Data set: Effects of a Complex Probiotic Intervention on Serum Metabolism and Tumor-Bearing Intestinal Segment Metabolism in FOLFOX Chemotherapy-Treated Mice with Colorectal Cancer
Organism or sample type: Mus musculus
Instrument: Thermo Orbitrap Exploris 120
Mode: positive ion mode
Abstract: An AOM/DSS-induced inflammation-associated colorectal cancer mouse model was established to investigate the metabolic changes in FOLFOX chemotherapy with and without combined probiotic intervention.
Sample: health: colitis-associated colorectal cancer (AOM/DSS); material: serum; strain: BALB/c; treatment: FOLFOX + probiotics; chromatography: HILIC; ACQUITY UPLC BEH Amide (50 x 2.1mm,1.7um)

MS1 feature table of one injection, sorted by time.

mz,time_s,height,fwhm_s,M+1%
786.402,121,1.7e6,2,-
516.305,121,1.6e6,3,-
440.335,121,1.1e6,3,-
86.096,121,8.6e5,26,-
971.607,122,1.2e6,2,55
582.321,122,1.0e6,2,-
731.605,122,7.6e5,4,-
370.259,122,5.9e5,3,-
138.043,122,4.8e5,3,-
570.348,122,4.7e5,3,-
650.395,122,4.4e5,7,75
377.146,122,2.9e5,3,-
480.344,123,3.2e6,4,26
416.337,123,3.1e6,3,29
414.322,123,2.7e6,3,-
492.249,123,2.2e6,3,-
575.124,123,2.2e6,3,27
760.584,123,2.1e6,7,39
786.600,123,2.0e6,9,50
806.569,123,1.9e6,9,46
559.151,123,1.9e6,3,-
500.276,123,1.6e6,3,-
574.316,123,1.3e6,3,-
782.570,123,1.3e6,9,46
540.367,123,1.2e6,3,33
490.291,123,1.2e6,2,-
436.282,123,1.2e6,3,-
810.600,123,1.0e6,7,-
138.055,123,8.6e5,3,-
788.612,123,8.1e5,5,28
313.273,123,6.8e5,3,-
466.293,123,5.0e5,3,-
524.411,123,4.5e5,3,-
135.003,123,3.1e5,3,-
570.458,123,3.0e5,6,-
300.216,123,2.9e5,3,-
75.100,123,2.7e5,10,-
130.086,123,2.7e5,17,-
684.204,123,2.7e5,8,-
785.653,123,2.1e5,3,-
248.168,123,1.8e6,3,-
584.371,123,1.3e6,3,-
466.329,123,1.2e6,3,-
558.319,123,7.8e5,3,-
538.386,123,7.7e5,4,-
672.409,123,5.3e5,7,80
526.351,123,4.7e5,3,-
310.201,123,4.5e5,3,-
498.257,123,4.5e5,3,-
490.327,123,4.5e5,3,-
219.076,123,3.6e5,8,-
170.117,123,3.2e5,3,-
785.587,123,2.2e5,8,-
129.102,123,2.2e5,13,-
737.579,123,2.1e5,3,-
658.510,123,1.8e5,9,-
102.055,123,1.8e5,30,-
610.184,123,1.7e5,18,-
174.103,124,2.9e6,3,-
412.306,124,1.6e6,3,22
925.518,124,7.2e5,5,56
231.141,124,5.6e5,3,-
85.076,124,5.6e5,16,-
583.255,124,4.6e5,6,40
927.533,124,4.5e5,3,-
88.076,124,3.7e5,33,-
177.066,124,3.3e5,28,-
90.091,124,3.1e5,33,-
452.276,124,3.1e5,3,-
524.329,124,2.3e5,3,-
128.071,124,2.2e5,21,-
191.082,124,2.0e5,22,-
947.503,124,1.9e5,3,-
228.196,124,1.7e5,21,-
84.081,124,1.6e5,32,-
88.022,124,1.4e5,32,-
264.108,124,1.3e5,5,-
392.021,124,1.0e5,5,-
780.553,124,9.2e4,10,-
358.259,125,3.0e6,3,17
288.217,125,2.2e6,3,17
104.107,125,7.6e5,17,-
100.039,125,6.3e5,21,-
920.586,125,5.3e5,3,58
274.274,125,5.0e5,33,-
479.230,125,4.8e5,5,42
452.313,125,4.8e5,3,-
315.134,125,4.6e5,4,-
203.081,125,4.2e5,10,-
97.076,125,3.5e5,33,-
226.159,125,3.4e5,75,-
211.039,125,3.4e5,7,-
658.287,125,2.9e5,4,-
99.055,125,2.8e5,31,-
785.514,125,2.7e5,3,-
462.335,125,2.4e5,3,-
111.092,125,2.2e5,33,-
381.253,125,2.0e5,4,-
606.319,125,1.9e5,3,-
622.291,125,1.7e5,3,-
146.060,125,1.5e5,7,-
179.118,125,1.5e5,32,-
171.092,125,1.4e5,18,-
584.335,125,3.0e6,3,33
240.102,125,2.9e6,5,19
454.329,125,2.8e6,3,26
440.314,125,2.4e6,3,23
118.032,125,6.5e5,16,-
169.076,125,4.2e5,19,-
538.351,125,3.5e5,5,29
116.071,125,3.4e5,33,-
554.418,125,2.3e5,3,-
385.342,125,2.0e5,3,-
476.308,125,1.8e5,6,-
184.003,125,1.4e5,12,-
132.077,125,1.4e5,19,-
188.082,125,1.3e5,33,-
188.023,125,1.3e5,7,-
170.071,125,1.1e5,12,-
375.098,125,1.1e5,8,-
106.032,125,1.0e5,19,-
388.306,126,1.7e6,3,21
694.422,126,4.5e5,9,66
130.159,126,2.2e5,29,-
158.129,126,2.0e5,34,-
248.132,126,1.6e5,5,-
145.076,126,1.6e5,27,-
162.066,126,1.5e5,17,-
230.248,126,1.3e5,18,-
158.060,126,1.3e5,13,-
137.107,126,1.2e5,31,-
128.143,126,9.1e4,12,-
107.967,126,8.0e4,38,-
758.222,126,7.2e4,6,-
142.098,126,6.4e4,13,-
560.335,127,2.9e6,3,32
114.066,127,6.5e5,33,-
552.403,127,4.1e5,4,-
332.218,127,2.8e5,3,-
319.127,127,2.5e5,3,-
161.071,127,2.1e5,15,-
172.087,127,1.9e5,22,-
356.243,127,1.4e5,7,-
115.050,127,1.4e5,19,-
556.443,127,9.3e4,10,-
167.082,127,9.2e4,18,-
133.079,127,7.0e4,45,-
137.071,127,6.5e4,28,-
111.066,127,6.5e4,29,-
512.415,127,6.1e4,23,-
124.039,127,5.4e4,14,-
384.275,127,1.8e6,3,21
171.149,127,5.3e5,35,-
534.319,127,4.1e5,3,27
279.134,127,3.4e5,2,-
135.092,127,1.8e5,13,-
335.101,127,1.6e5,3,-
175.050,127,8.2e4,18,-
179.082,127,7.0e4,18,-
606.871,127,6.0e4,4,-
352.321,127,5.7e4,12,-
327.078,127,5.5e4,41,-
258.108,128,6.1e5,3,-
279.159,128,4.1e5,75,-
126.066,128,3.9e5,4,-
716.436,128,3.8e5,12,70
149.023,128,3.4e5,75,-
273.181,128,2.4e5,3,-
296.064,128,1.6e5,3,-
280.090,128,1.4e5,3,-
206.118,128,1.3e5,4,-
180.066,128,1.1e5,3,-
205.086,128,9.7e4,32,-
121.065,128,7.8e4,3,-
276.090,128,7.7e4,7,-
168.066,128,6.6e4,21,-
202.108,128,5.8e4,27,-
227.175,128,5.1e4,27,-
122.071,129,8.1e5,26,-
512.371,129,7.4e5,3,-
562.349,129,5.3e5,3,30
286.201,129,4.9e5,5,-
186.113,129,4.4e5,5,-
510.320,129,2.0e5,4,-
216.123,129,1.0e5,16,-
281.090,129,5.3e4,29,-
198.062,129,5.1e5,4,-
172.083,129,2.6e5,4,-
500.278,129,1.9e5,3,-
600.330,129,1.1e5,10,-
382.259,129,1.0e5,4,-
344.243,129,8.9e4,3,-
266.173,129,5.1e4,27,-
103.050,129,5.0e4,3,-
273.048,130,4.0e5,4,-
738.449,130,3.1e5,12,71
274.201,130,2.5e5,5,-
257.074,130,2.1e5,4,-
508.341,130,1.2e5,3,-
196.181,130,4.9e4,25,-
